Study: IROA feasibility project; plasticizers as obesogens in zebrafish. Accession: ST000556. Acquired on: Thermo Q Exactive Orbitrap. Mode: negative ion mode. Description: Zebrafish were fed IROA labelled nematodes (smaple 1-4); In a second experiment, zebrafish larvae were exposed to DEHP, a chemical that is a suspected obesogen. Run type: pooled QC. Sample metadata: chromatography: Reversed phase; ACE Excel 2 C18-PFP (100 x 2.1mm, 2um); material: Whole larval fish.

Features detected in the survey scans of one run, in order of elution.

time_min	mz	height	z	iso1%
0.59	261.951	2.5e4	-	-
0.59	314.888	2.5e4	-	-
0.59	330.924	2.4e4	-	-
0.59	500.801	2.4e4	-	-
0.59	246.958	2.4e4	-	-
0.59	330.877	2.2e4	-	-
0.59	252.906	2.1e4	-	-
0.59	448.830	2.1e4	-	-
0.59	462.862	2.1e4	-	-
0.59	292.870	2.1e4	-	-
0.59	488.821	2.0e4	-	-
0.59	266.929	2.0e4	-	-
0.59	175.196	2.0e4	-	-
0.59	317.942	1.8e4	-	-
0.59	530.802	1.8e4	-	-
0.59	308.905	1.7e4	-	-
0.59	357.878	1.6e4	-	-
0.59	225.897	1.6e4	-	-
0.59	330.859	1.6e4	-	-
0.59	318.943	1.6e4	-	-
0.59	428.864	1.6e4	-	-
0.59	86.976	1.6e4	-	-
0.59	406.850	1.5e4	-	-
0.60	244.903	1.4e5	-	-
0.60	240.896	1.2e5	-	-
0.60	154.933	1.1e5	-	-
0.60	166.924	9.2e4	-	-
0.60	178.865	8.8e4	-	-
0.60	208.917	6.6e4	-	-
0.60	156.929	6.5e4	1	12
0.60	400.838	6.0e4	-	-
0.60	282.935	4.6e4	-	-
0.60	622.805	3.7e4	-	-
0.60	470.843	3.6e4	-	-
0.60	352.931	3.4e4	-	-
0.60	444.830	3.2e4	-	-
0.60	310.932	3.2e4	-	-
0.60	418.830	3.1e4	-	-
0.60	178.884	2.9e4	-	-
0.60	440.886	2.7e4	-	-
0.60	244.926	2.7e4	-	-
0.60	324.757	2.6e4	-	-
0.60	280.922	2.4e4	-	-
0.60	546.844	2.0e4	-	-
0.60	458.835	1.9e4	-	-
0.60	358.878	1.9e4	-	-
0.60	114.939	1.8e4	-	-
0.60	518.824	1.7e4	-	-
0.60	261.870	1.6e4	-	-
0.60	186.878	1.6e4	-	-
0.60	269.898	1.4e5	-	-
0.60	322.898	1.1e5	1	7
0.60	182.860	7.1e4	-	-
0.60	102.948	6.3e4	-	-
0.60	403.868	5.0e4	-	-
0.60	130.965	4.2e4	-	-
0.60	310.916	3.2e4	-	-
0.60	235.904	2.9e4	-	-
0.60	243.905	2.4e4	-	-
0.60	354.869	1.9e4	-	-
0.60	310.879	1.9e4	-	-
0.60	254.884	1.8e4	-	-
0.60	399.858	1.8e4	-	-
0.60	128.968	1.7e4	-	-
0.60	368.870	1.6e4	-	-
0.60	418.904	1.3e5	-	-
0.60	284.918	7.5e4	-	-
0.60	136.932	5.2e4	-	-
0.60	144.944	4.9e4	-	-
0.60	136.909	3.6e4	-	-
0.60	222.936	3.2e4	-	-
0.60	171.834	3.0e4	-	-
0.60	286.934	3.0e4	-	-
0.60	112.940	2.6e4	-	-
0.60	344.880	2.3e4	-	-
0.60	326.865	2.2e4	-	-
0.60	328.862	2.0e4	-	-
0.60	392.828	1.9e4	-	-
0.60	260.897	1.9e4	-	-
0.60	530.878	1.6e4	-	-
0.61	88.899	1.3e5	-	-
0.61	144.904	3.3e4	-	-
0.61	136.863	3.1e4	-	-
0.61	258.916	2.4e4	-	-
0.61	264.866	2.3e4	-	-
0.61	166.957	1.5e4	-	-
0.61	134.875	1.2e5	-	-
0.61	138.870	6.8e4	-	-
0.61	126.881	3.8e4	-	-
0.62	154.974	9.8e4	-	-
0.62	328.908	4.6e4	-	-
0.62	291.051	4.3e4	-	-
0.62	356.926	3.8e4	-	-
0.62	202.969	1.6e4	-	-
0.62	402.928	1.1e5	-	-
0.62	324.913	9.2e4	-	-
0.62	268.943	8.3e4	-	-
0.62	292.941	6.2e4	-	-
0.62	131.082	5.7e4	-	-
0.62	229.081	5.6e4	-	-
